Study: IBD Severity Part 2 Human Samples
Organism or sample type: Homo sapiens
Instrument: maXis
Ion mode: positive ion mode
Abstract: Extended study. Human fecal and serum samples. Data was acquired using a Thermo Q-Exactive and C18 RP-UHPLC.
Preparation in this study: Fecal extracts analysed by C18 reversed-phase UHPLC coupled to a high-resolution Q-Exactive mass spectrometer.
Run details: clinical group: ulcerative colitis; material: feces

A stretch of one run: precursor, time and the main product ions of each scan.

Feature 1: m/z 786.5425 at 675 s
STRONG: [122.097 124.085 607.392 663.452 664.456]
MEDIUM: [123.096 216.918 495.267 551.329 552.334 553.338 608.402 784.220 784.877]

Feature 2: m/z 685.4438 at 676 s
STRONG: [685.436]

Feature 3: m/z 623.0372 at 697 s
STRONG: [216.922 226.948 413.987 477.985 540.007 558.016 623.031]
MEDIUM: [90.977 158.961 267.944 331.950 359.229 393.975 541.008]

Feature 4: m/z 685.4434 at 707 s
STRONG: [685.435]
MEDIUM: [90.975 226.950 255.117]
WEAK: [137.055 158.965 195.097 200.951 265.143 295.093 367.141 379.175 508.053 683.627]

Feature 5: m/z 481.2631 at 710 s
STRONG: [481.262]
MEDIUM: [90.977 121.066 163.070 179.070 212.001 219.097 221.076 237.110 254.076 295.147 343.222]

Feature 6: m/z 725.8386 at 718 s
STRONG: [226.951 685.435 686.435]
MEDIUM: [90.975 123.039 216.924 218.918 294.937 336.930 352.893 362.931 420.880 687.438 723.403]

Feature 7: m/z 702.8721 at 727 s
STRONG: [226.951]
MEDIUM: [90.975 158.962 294.936 362.925 430.915]

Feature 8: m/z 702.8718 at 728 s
STRONG: [226.951]
MEDIUM: [90.975 158.964 294.940 362.927 430.914]
WEAK: [227.954]
